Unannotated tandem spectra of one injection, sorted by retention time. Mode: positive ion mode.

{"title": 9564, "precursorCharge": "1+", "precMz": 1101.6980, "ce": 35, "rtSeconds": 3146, "Mz": [339.1194,485.2925,486.2399,607.2195,647.2441,665.3706,730.4250,778.4008,873.5304,891.7577,988.4578,1043.5293,1073.3596,1083.6311], "relInt": [8,26,11,8,47,100,5,4,6,13,6,15,9,41]}

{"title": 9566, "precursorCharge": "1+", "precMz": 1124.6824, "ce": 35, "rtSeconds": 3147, "Mz": [994.6321,995.6305,1038.6653,1065.6025,1066.6187,1067.4493,1095.5748,1096.6636,1105.6436,1106.6783], "relInt": [5,7,3,77,100,2,2,4,18,22]}

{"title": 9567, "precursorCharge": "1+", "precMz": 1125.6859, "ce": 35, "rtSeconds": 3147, "Mz": [864.5356,995.6150,996.7013,1038.6201,1039.5673,1066.5928,1067.6094,1096.6570,1097.6270,1106.6438,1107.6198], "relInt": [2,7,5,3,3,100,95,4,4,24,23]}

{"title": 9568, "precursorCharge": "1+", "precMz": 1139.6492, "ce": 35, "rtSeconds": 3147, "Mz": [1010.5251,1053.5511,1081.6071,1111.5751,1121.5718], "relInt": [4,3,100,2,42]}

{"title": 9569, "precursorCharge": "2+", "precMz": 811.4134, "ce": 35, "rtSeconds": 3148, "Mz": [666.2075,680.1882,680.9648,723.1031,736.6542,737.4769,787.8401,788.5806,793.9561,1065.4962,1066.5118,1164.5507,1165.6223,1222.5905], "relInt": [13,38,10,9,100,21,6,16,6,5,4,13,15,6]}

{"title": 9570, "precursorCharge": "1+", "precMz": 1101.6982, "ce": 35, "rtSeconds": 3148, "Mz": [485.3372,486.2777,504.3677,607.3158,647.3628,665.2604,874.4254,891.4056,892.4407,970.5763,1043.5034,1073.5380,1083.1373,1083.7451], "relInt": [21,9,6,7,26,100,4,8,6,4,17,7,7,32]}

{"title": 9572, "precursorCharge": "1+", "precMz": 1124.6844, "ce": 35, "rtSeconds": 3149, "Mz": [863.5120,994.6038,995.5881,1037.7063,1038.6638,1065.5939,1066.6106,1067.6371,1095.6669,1096.6300,1105.5769,1106.7341], "relInt": [2,5,7,2,3,59,100,2,2,4,14,27]}

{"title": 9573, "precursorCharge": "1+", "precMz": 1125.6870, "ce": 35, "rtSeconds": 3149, "Mz": [864.5922,995.6042,996.6846,1038.6779,1039.6678,1066.0662,1066.7716,1067.6697,1096.5493,1097.6326,1106.6171,1107.6499], "relInt": [3,8,7,3,5,17,100,88,4,3,22,25]}

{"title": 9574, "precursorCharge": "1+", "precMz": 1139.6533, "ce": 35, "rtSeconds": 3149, "Mz": [1010.6074,1053.6182,1080.9417,1081.5869,1082.5099,1111.7161,1121.5648], "relInt": [4,3,11,100,3,4,41]}

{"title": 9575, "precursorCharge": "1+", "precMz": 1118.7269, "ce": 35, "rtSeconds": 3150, "Mz": [689.1100,832.9359,834.2975,877.7256,898.5699,899.7401,910.6664,930.5518,962.4453,1057.6731,1060.1323,1089.0945,1091.7234,1101.8646], "relInt": [16,15,16,38,17,24,25,20,16,17,16,27,100,18]}

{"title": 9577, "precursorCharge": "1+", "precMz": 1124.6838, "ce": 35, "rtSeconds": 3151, "Mz": [899.5037,994.5586,995.6056,1037.6007,1038.7097,1062.7338,1065.6226,1066.6077,1095.5621,1096.5906,1105.6768,1106.6566], "relInt": [2,6,6,4,3,2,93,100,4,4,23,24]}

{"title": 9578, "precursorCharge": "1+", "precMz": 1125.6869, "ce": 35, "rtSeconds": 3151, "Mz": [995.4640,996.6108,1038.5840,1039.5728,1066.0865,1066.8311,1067.6772,1096.6355,1097.7191,1106.5955,1107.6599], "relInt": [5,7,3,5,16,70,100,2,4,15,30]}

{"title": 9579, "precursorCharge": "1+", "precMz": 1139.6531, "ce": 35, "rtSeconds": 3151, "Mz": [1010.6036,1053.5050,1081.5463,1082.5725,1111.5242,1121.5645], "relInt": [4,2,100,2,3,35]}

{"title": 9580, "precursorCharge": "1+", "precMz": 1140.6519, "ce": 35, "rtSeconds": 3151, "Mz": [1010.5616,1011.6401,1053.5548,1054.5793,1081.5820,1082.5967,1111.6217,1112.7476,1121.6328,1122.6044], "relInt": [5,3,3,4,100,99,3,3,37,38]}

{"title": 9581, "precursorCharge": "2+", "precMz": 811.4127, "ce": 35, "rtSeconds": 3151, "Mz": [666.2070,680.1146,681.0433,722.7415,736.7123,737.4738,788.2459,793.4044,801.8686,1065.4617,1066.5513,1164.6206,1165.5559,1221.5750], "relInt": [11,45,11,12,100,16,20,7,5,6,5,15,13,6]}

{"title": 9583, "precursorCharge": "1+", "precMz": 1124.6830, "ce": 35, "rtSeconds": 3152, "Mz": [863.4670,864.5931,994.5535,995.6281,1037.6445,1038.6882,1065.6323,1066.6074,1096.6316,1105.7925,1106.6771], "relInt": [2,2,7,8,2,4,78,100,4,20,23]}

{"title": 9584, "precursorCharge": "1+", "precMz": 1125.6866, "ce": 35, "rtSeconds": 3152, "Mz": [864.6152,995.6448,996.6041,1038.6906,1039.6355,1065.8240,1066.6372,1067.6018,1096.6212,1097.6481,1106.6373,1107.6263], "relInt": [2,5,5,3,3,7,61,100,3,3,15,27]}

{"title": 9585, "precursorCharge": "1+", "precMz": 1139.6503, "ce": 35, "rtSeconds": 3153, "Mz": [1010.7183,1053.5836,1081.5530,1082.5134,1111.5751,1121.5405], "relInt": [2,3,100,2,4,38]}

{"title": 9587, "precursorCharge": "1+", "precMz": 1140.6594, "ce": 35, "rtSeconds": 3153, "Mz": [1010.5138,1011.5825,1053.6150,1054.5740,1081.6124,1082.5972,1111.8125,1112.7411,1121.6609,1122.5881], "relInt": [4,4,2,3,68,100,3,2,25,42]}

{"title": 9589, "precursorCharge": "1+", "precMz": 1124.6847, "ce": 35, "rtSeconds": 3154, "Mz": [994.5902,995.6301,1037.6400,1038.6698,1065.6484,1066.6478,1096.6746,1105.7242,1106.6797], "relInt": [4,7,2,4,44,100,3,11,24]}

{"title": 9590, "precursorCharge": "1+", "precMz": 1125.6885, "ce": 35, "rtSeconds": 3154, "Mz": [995.5594,996.5433,1039.6849,1065.9119,1066.7992,1067.6858,1097.7469,1106.6709,1107.6671], "relInt": [5,7,5,5,59,100,5,10,28]}

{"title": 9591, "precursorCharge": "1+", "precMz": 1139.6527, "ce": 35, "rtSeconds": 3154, "Mz": [1010.4303,1053.5001,1081.0175,1081.6206,1082.6218,1111.6145,1121.5686], "relInt": [4,4,15,100,2,4,45]}

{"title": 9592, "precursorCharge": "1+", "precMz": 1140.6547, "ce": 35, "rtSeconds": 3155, "Mz": [1010.5686,1011.4978,1053.6404,1054.7087,1081.6201,1082.6174,1111.5962,1112.6394,1121.6458,1122.6130], "relInt": [4,4,3,4,92,100,3,3,34,42]}

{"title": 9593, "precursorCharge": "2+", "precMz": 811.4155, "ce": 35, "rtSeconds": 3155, "Mz": [666.1074,680.0630,680.9103,722.7241,736.3396,737.0043,787.8884,788.5723,793.6442,1065.5051,1164.5588,1165.5518,1221.5364,1222.6362], "relInt": [20,67,17,13,56,100,11,20,13,8,20,17,8,9]}

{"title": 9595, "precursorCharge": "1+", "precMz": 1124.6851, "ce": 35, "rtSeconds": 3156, "Mz": [994.5890,995.6294,1037.6262,1038.6184,1065.6746,1066.6521,1067.6804,1095.6417,1096.7208,1105.6572,1106.6523], "relInt": [7,7,3,5,85,100,2,3,4,18,27]}

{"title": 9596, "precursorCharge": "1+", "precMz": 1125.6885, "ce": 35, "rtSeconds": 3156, "Mz": [864.4882,995.6017,996.6482,1038.6140,1039.6288,1066.5664,1067.6014,1096.5730,1097.6324,1106.6113,1107.7295], "relInt": [2,7,7,4,4,100,93,4,4,23,25]}

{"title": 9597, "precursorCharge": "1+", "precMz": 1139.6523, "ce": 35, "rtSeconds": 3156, "Mz": [1010.5358,1053.5406,1081.5724,1082.6825,1111.5880,1121.6077], "relInt": [5,2,100,2,3,38]}

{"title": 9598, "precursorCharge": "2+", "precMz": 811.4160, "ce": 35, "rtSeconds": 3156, "Mz": [666.5488,680.1739,681.0037,722.7925,727.8531,736.4107,737.0306,788.3906,793.3693,794.1386,1164.5732,1165.5947,1221.6700,1222.6294], "relInt": [9,48,15,14,7,25,100,19,8,6,11,16,6,7]}

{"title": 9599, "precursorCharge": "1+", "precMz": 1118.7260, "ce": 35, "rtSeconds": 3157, "Mz": [514.4226,621.1307,654.2820,710.9105,763.4113,816.5881,877.3910,918.8738,993.7797,1008.7063,1015.4094,1023.6794,1091.4727,1118.7332], "relInt": [23,23,34,24,28,26,31,24,47,32,23,49,100,40]}

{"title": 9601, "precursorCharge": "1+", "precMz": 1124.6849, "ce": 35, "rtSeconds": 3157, "Mz": [863.4551,994.6047,995.6711,1037.6039,1038.7168,1065.6204,1066.6115,1095.6119,1096.7324,1105.6658,1106.6793], "relInt": [3,7,7,4,3,100,99,3,3,20,25]}

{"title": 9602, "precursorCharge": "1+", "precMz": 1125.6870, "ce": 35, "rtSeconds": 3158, "Mz": [864.5459,995.6031,996.5726,1038.7297,1039.6763,1066.0597,1066.7206,1067.6237,1096.7423,1097.6805,1106.6241,1107.6691], "relInt": [3,8,6,4,4,20,100,83,4,3,28,23]}

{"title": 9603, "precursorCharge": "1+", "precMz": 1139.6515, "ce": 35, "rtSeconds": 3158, "Mz": [1010.5759,1081.5818,1082.6803,1111.6472,1121.6038], "relInt": [5,100,3,3,35]}

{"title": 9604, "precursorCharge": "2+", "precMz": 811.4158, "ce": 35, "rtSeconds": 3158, "Mz": [666.5742,680.1778,680.9338,722.7163,736.2781,736.9863,788.4140,793.6078,1066.5802,1164.4686,1165.5203,1166.5520,1221.5630,1222.5858], "relInt": [12,52,13,15,31,100,25,11,6,12,15,6,8,6]}

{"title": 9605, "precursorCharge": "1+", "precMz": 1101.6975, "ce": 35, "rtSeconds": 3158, "Mz": [485.2599,486.2944,504.4172,598.2562,607.4395,647.2938,665.2317,873.4716,891.4026,892.3300,970.4510,1043.4712,1073.5105,1083.6952], "relInt": [36,8,5,6,6,30,100,6,6,9,6,8,5,32]}

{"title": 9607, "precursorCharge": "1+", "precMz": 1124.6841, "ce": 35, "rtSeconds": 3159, "Mz": [863.5477,994.5557,995.7070,1037.6409,1038.6493,1065.6276,1066.6188,1095.6454,1096.7421,1105.6460,1106.5940], "relInt": [3,7,7,3,4,92,100,4,3,21,24]}

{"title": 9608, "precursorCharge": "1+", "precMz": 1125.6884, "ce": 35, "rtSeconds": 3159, "Mz": [864.5348,995.6575,996.6194,1038.6742,1039.6066,1065.9307,1066.6864,1067.6241,1096.6052,1097.6674,1106.6351,1107.6628], "relInt": [3,7,4,4,2,13,100,70,4,3,26,20]}

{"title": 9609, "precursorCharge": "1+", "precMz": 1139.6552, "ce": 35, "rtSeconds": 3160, "Mz": [1010.5277,1053.6526,1081.5964,1121.0055,1121.6113], "relInt": [5,3,100,3,36]}

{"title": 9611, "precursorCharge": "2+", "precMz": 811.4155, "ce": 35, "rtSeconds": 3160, "Mz": [666.2741,680.3317,723.1042,736.7640,737.4708,788.3813,789.1124,793.7372,1065.5071,1066.4639,1164.6241,1165.5681,1166.5671,1222.5488], "relInt": [15,73,11,100,37,19,7,13,6,6,12,19,6,10]}

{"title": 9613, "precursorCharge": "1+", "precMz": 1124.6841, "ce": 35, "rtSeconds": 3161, "Mz": [864.5239,994.4856,995.5726,1037.7727,1038.6688,1065.6552,1066.6084,1067.5549,1095.6360,1096.6345,1105.7168,1106.6405], "relInt": [2,4,7,2,4,46,100,3,2,4,13,25]}

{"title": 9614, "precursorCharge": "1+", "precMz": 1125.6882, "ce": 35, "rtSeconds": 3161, "Mz": [864.4999,995.6119,996.6105,1039.6877,1066.6145,1067.6221,1096.6312,1097.7955,1106.8060,1107.7168], "relInt": [2,4,6,3,44,100,2,4,11,24]}

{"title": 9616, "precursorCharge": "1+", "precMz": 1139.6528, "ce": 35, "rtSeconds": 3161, "Mz": [1010.5612,1053.8076,1081.5696,1082.5537,1111.6322,1121.0177,1121.6324], "relInt": [4,2,100,2,4,2,37]}

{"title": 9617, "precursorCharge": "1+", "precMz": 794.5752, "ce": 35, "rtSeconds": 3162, "Mz": [239.0657,283.3169,337.2731,343.1611,373.0368,491.4700,554.1790,583.7271,597.5056,615.5598,675.2880,736.4059,748.3979,776.4471], "relInt": [5,5,5,5,6,5,4,6,20,100,6,5,8,11]}

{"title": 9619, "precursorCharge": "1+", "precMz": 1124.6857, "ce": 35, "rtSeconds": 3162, "Mz": [994.5974,995.5973,1037.6519,1038.6301,1065.6472,1066.6086,1096.6837,1105.6949,1106.6587], "relInt": [4,7,2,4,54,100,3,14,22]}

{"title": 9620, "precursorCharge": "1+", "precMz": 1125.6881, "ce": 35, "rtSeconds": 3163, "Mz": [995.6183,996.5996,1038.6462,1039.6228,1066.6411,1067.6334,1096.6462,1106.6105,1107.6248], "relInt": [6,5,3,3,100,73,3,20,20]}

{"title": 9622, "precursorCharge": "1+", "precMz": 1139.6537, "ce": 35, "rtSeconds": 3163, "Mz": [1010.5741,1053.5789,1081.5442,1082.5602,1111.6968,1121.6147], "relInt": [4,3,100,3,3,35]}

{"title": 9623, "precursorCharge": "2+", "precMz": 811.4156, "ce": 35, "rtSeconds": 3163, "Mz": [666.0654,680.1235,680.9317,722.7198,736.3596,737.0312,788.3072,793.2390,1065.5024,1066.5452,1164.5811,1165.5424,1166.4392,1222.6646], "relInt": [15,52,16,16,51,100,22,7,8,7,18,14,6,8]}

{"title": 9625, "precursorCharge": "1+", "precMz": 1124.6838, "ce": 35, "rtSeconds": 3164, "Mz": [864.5496,994.7612,995.7437,1038.6224,1065.8062,1066.6479,1067.7869,1096.6665,1105.7853,1106.6271], "relInt": [3,3,6,3,28,100,2,4,7,23]}

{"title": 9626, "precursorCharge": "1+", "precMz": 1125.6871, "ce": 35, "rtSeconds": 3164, "Mz": [864.5455,995.6184,996.5925,1038.6631,1039.6732,1066.1597,1066.9011,1067.7147,1096.5801,1097.7020,1106.5967,1107.6511], "relInt": [2,7,6,3,4,20,100,87,4,4,20,29]}

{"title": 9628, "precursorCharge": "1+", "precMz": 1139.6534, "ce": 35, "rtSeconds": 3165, "Mz": [1010.7258,1053.6815,1081.5812,1111.5537,1121.6302], "relInt": [4,3,100,3,39]}

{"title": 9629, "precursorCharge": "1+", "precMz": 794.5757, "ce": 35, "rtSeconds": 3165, "Mz": [283.2016,448.7709,541.3369,545.7404,583.5714,597.4056,615.4880,631.2564,664.6520,674.3911,677.2319,736.5569,759.3509,776.5533], "relInt": [10,5,6,4,5,23,100,7,4,10,7,5,9,16]}

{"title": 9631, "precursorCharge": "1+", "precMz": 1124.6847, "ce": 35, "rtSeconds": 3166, "Mz": [994.5660,995.6548,1038.6604,1065.6649,1066.6135,1067.6729,1096.6899,1105.6333,1106.6069], "relInt": [3,6,4,39,100,2,3,9,22]}

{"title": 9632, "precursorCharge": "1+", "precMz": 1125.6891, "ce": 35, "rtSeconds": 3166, "Mz": [864.5319,995.5183,996.6115,1038.7010,1039.6301,1066.5909,1067.6157,1096.6345,1097.6348,1106.5825,1107.6740], "relInt": [2,8,6,4,4,100,100,4,3,21,27]}

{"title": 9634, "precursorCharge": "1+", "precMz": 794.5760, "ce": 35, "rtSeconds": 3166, "Mz": [333.6951,337.3142,345.2144,357.1843,372.7359,597.3954,614.9058,615.5144,705.3392,731.2067,736.3697,759.5804,775.6205,776.4973], "relInt": [4,4,4,6,4,9,10,100,5,6,7,7,7,9]}

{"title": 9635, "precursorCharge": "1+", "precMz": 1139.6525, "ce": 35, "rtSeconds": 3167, "Mz": [1010.4921,1053.7231,1081.5784,1082.5259,1111.6039,1121.0603,1121.6680], "relInt": [4,3,100,2,2,4,34]}

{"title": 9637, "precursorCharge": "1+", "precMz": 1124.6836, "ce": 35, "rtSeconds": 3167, "Mz": [863.4867,898.6162,994.5320,995.6432,1037.5538,1038.5692,1065.6174,1066.6165,1067.5634,1095.6278,1096.7263,1105.6699,1106.6709], "relInt": [3,2,7,7,3,4,81,100,2,3,4,21,26]}

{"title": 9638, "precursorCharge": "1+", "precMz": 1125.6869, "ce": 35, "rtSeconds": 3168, "Mz": [864.4955,995.4749,996.5415,1038.7360,1039.6058,1066.6250,1067.6266,1096.6289,1097.6174,1106.6365,1107.6741], "relInt": [2,7,6,2,3,90,100,3,4,20,30]}

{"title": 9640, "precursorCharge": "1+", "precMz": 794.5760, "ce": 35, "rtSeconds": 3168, "Mz": [283.1933,337.3465,446.9335,505.9628,539.3438,593.5483,597.4074,615.4753,646.2718,665.0060,677.4880,758.8015,776.2944,777.4307], "relInt": [7,5,5,3,3,3,21,100,2,2,6,2,6,4]}

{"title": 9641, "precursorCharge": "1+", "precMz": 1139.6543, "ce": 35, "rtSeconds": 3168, "Mz": [1010.4915,1053.5123,1081.5603,1082.4510,1111.6106,1121.6161], "relInt": [4,3,100,2,3,41]}

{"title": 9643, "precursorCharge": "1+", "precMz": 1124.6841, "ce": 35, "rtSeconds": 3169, "Mz": [864.3210,994.5819,995.6315,1038.6301,1062.7487,1065.6368,1066.6049,1095.6636,1096.6289,1105.8551,1106.6752], "relInt": [3,4,7,3,2,44,100,2,3,13,24]}

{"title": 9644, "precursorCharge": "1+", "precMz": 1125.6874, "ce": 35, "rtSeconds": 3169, "Mz": [864.2571,865.5518,995.6288,996.5898,1038.6802,1039.7021,1065.9714,1066.6981,1067.6467,1096.6082,1097.7993,1106.6531,1107.6812], "relInt": [3,3,7,8,3,3,13,91,100,4,4,20,28]}

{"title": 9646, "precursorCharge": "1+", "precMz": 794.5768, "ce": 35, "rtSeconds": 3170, "Mz": [335.3503,337.3394,491.4672,505.2802,507.5260,592.1447,593.5429,597.5076,615.4020,654.6712,699.8432,736.5117,759.3145,776.4802], "relInt": [4,7,4,4,3,4,4,12,100,4,3,5,13,10]}

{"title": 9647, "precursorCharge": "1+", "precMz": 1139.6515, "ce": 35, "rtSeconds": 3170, "Mz": [1010.5511,1053.5884,1081.5591,1082.6455,1111.6406,1121.6418], "relInt": [5,3,100,2,3,42]}

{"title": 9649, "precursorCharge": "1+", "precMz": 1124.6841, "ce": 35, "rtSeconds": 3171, "Mz": [994.5310,995.6289,1038.6517,1062.8033,1065.6260,1066.6438,1096.6721,1105.6560,1106.6890], "relInt": [4,7,4,2,38,100,4,9,29]}

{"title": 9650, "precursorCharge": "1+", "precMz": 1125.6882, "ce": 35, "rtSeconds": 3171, "Mz": [995.7953,996.6757,1038.8969,1039.6890,1065.9723,1066.6427,1067.6172,1097.6067,1106.0844,1106.8285,1107.6962], "relInt": [5,5,3,2,9,56,100,4,2,16,23]}

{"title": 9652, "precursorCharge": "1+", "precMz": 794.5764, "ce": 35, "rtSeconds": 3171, "Mz": [283.1306,373.1559,378.1686,545.5761,583.5466,597.5340,615.4600,644.4554,659.5326,677.2834,759.1797,765.2099,776.0975,776.7563], "relInt": [5,4,2,3,5,14,100,3,3,4,5,3,5,4]}

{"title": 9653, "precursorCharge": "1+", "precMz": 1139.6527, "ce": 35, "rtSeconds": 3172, "Mz": [1010.7273,1053.5774,1081.5509,1121.5720], "relInt": [3,3,100,36]}

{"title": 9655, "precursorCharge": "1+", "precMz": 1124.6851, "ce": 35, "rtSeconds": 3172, "Mz": [994.6304,995.6302,1037.6644,1038.6505,1065.8093,1066.6901,1067.5916,1095.5576,1096.6180,1105.8628,1106.6526], "relInt": [4,9,3,4,56,100,2,2,6,14,25]}

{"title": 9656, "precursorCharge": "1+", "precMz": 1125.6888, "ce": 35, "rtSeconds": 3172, "Mz": [994.9963,995.6575,996.7192,1038.6804,1039.6445,1066.0569,1066.8125,1067.6758,1096.7230,1097.6644,1106.5984,1107.6488], "relInt": [2,6,8,3,3,17,85,100,2,4,19,30]}

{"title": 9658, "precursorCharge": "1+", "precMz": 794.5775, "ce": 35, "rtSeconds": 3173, "Mz": [309.3852,337.2221,356.9446,429.2455,552.5051,593.3270,597.3306,615.4398,668.3848,676.7191,677.5991,759.3535,777.0759], "relInt": [2,3,4,2,2,3,13,100,3,2,3,8,8]}

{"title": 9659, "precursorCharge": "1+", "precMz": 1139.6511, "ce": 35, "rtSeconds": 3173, "Mz": [1010.4192,1053.5186,1081.5630,1082.5376,1111.7440,1121.5507], "relInt": [3,2,100,2,3,39]}

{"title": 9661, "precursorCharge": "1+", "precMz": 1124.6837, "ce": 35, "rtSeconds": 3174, "Mz": [994.6035,995.6375,1038.5801,1062.7424,1065.6014,1066.6199,1067.6915,1096.6462,1105.6274,1106.6282], "relInt": [4,6,4,2,37,100,2,5,10,27]}

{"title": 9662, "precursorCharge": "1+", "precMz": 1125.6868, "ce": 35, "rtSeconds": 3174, "Mz": [864.5736,994.8091,995.6750,996.6012,1038.5963,1039.6198,1065.8514,1066.6335,1067.6240,1096.6705,1097.6891,1106.6102,1107.6702], "relInt": [2,2,8,5,3,3,10,100,67,3,3,24,18]}

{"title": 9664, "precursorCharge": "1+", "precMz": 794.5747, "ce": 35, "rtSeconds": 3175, "Mz": [283.0382,335.2737,337.1440,435.3616,505.2698,597.5256,600.0797,615.4547,663.5104,673.5238,674.5704,676.8717,737.3146,776.8836], "relInt": [5,5,4,3,4,10,4,100,5,7,4,3,4,7]}

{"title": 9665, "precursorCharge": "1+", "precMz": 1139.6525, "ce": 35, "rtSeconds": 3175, "Mz": [1010.5929,1053.6122,1081.0405,1081.6433,1111.5332,1121.0002,1121.7200], "relInt": [5,3,12,100,3,3,37]}

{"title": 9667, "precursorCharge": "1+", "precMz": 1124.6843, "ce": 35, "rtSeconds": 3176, "Mz": [994.6128,995.6041,1037.6704,1038.6917,1065.6368,1066.6272,1067.6420,1095.6838,1096.7661,1105.6174,1106.6101], "relInt": [7,7,3,4,77,100,2,3,2,17,24]}

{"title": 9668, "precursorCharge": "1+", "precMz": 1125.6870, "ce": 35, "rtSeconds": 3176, "Mz": [864.4971,995.6167,996.6213,1038.6653,1039.6801,1066.5205,1067.6140,1096.6136,1097.6777,1106.6034,1107.6785], "relInt": [3,7,7,4,3,100,90,3,3,24,21]}

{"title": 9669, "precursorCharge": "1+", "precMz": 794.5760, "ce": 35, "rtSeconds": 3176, "Mz": [255.1392,335.2401,337.2917,342.7372,497.4763,517.9642,541.5751,597.2900,615.3880,649.1762,676.9453,758.9402,776.0339,776.7961], "relInt": [3,8,8,3,3,3,4,11,100,3,3,7,5,4]}

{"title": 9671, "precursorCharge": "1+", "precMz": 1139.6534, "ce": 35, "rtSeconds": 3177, "Mz": [1010.5621,1053.6379,1081.5779,1082.5553,1111.5054,1121.6193], "relInt": [5,3,100,2,3,35]}

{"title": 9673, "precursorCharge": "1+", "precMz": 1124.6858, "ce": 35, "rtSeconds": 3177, "Mz": [864.5220,898.4949,994.6018,995.6138,1037.5927,1038.6069,1061.6409,1065.6368,1066.6062,1067.6833,1095.6497,1096.7042,1105.6362,1106.6128], "relInt": [2,2,5,8,3,4,2,76,100,2,3,3,15,25]}

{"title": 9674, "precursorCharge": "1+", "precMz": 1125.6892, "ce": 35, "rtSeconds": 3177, "Mz": [995.7000,996.6940,1038.6665,1039.5686,1066.5679,1067.6001,1096.5593,1097.6414,1106.6395,1107.6343], "relInt": [7,5,3,4,100,91,3,4,22,25]}

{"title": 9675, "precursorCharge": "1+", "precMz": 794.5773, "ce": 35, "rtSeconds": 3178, "Mz": [283.2425,337.3525,342.3635,491.7878,503.6500,553.5006,582.0706,597.5417,601.5245,615.4689,674.8148,759.2169,775.3846,776.3986], "relInt": [6,7,4,6,3,5,6,10,3,100,9,7,4,12]}

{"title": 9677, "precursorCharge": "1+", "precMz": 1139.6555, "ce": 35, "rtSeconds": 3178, "Mz": [1010.5956,1053.5378,1081.5551,1082.5195,1111.6384,1121.5630], "relInt": [5,3,100,2,3,41]}

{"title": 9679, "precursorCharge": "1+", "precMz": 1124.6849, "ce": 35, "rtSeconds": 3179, "Mz": [863.6006,864.6270,898.5790,994.5605,995.7563,1037.6426,1038.6716,1065.6686,1066.6580,1095.6553,1096.6189,1105.6746,1106.6509], "relInt": [2,2,2,7,8,4,5,98,100,4,4,22,27]}

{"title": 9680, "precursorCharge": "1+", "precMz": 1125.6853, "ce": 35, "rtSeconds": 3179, "Mz": [995.6420,996.5537,1038.5869,1039.5212,1066.5719,1067.5916,1096.6211,1097.6550,1106.7891,1107.6707], "relInt": [6,6,4,3,92,100,2,4,20,22]}

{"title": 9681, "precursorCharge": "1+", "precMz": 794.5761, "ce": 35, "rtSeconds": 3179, "Mz": [283.1992,335.4129,443.1026,491.5451,503.5092,554.2415,583.5295,597.5776,615.4785,673.5499,677.4773,709.9322,759.4788,777.0918], "relInt": [3,4,3,4,4,4,3,20,100,3,4,3,6,5]}

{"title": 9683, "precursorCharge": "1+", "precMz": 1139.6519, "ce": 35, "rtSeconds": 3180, "Mz": [1010.5310,1053.6279,1081.5317,1082.6504,1111.5782,1120.8796,1121.6025], "relInt": [3,2,100,2,2,4,35]}

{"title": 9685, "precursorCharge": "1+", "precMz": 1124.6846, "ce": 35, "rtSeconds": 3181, "Mz": [863.5289,864.6232,898.5839,994.5623,995.5520,1037.6738,1038.7548,1065.6564,1066.6375,1095.6611,1096.6877,1105.6719,1106.6799], "relInt": [3,2,2,7,7,4,4,96,100,3,4,21,28]}

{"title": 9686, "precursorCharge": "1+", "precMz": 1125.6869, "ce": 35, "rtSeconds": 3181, "Mz": [865.5621,995.6703,996.6479,1038.8132,1039.6780,1063.7690,1066.6130,1067.6252,1096.5692,1097.6198,1106.6646,1107.6506], "relInt": [2,5,8,3,3,2,73,100,2,5,15,23]}

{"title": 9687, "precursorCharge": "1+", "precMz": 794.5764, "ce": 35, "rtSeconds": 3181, "Mz": [337.2091,503.2195,505.3854,582.3372,583.3321,597.4045,615.3811,673.5150,674.6246,675.7687,748.3242,759.2762,766.8495,777.1826], "relInt": [3,4,5,3,4,11,100,4,6,3,7,4,4,4]}

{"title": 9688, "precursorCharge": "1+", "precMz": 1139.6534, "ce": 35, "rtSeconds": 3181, "Mz": [1010.5571,1053.5447,1080.9956,1081.6438,1121.5806], "relInt": [5,4,11,100,40]}

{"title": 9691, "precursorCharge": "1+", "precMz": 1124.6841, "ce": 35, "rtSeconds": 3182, "Mz": [863.4132,864.5247,994.6541,995.6445,1037.7068,1038.6238,1065.6896,1066.6248,1095.6448,1096.5991,1105.6135,1106.6453], "relInt": [2,3,6,8,3,4,86,100,3,3,19,27]}

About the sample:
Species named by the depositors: Brassica oleracea var. capitata
MS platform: LTQ-FT (Thermo Fisher Scientific)
This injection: tissue: leaf; cultivar: T-767; organism: Brassica oleracea var. capitata
Study: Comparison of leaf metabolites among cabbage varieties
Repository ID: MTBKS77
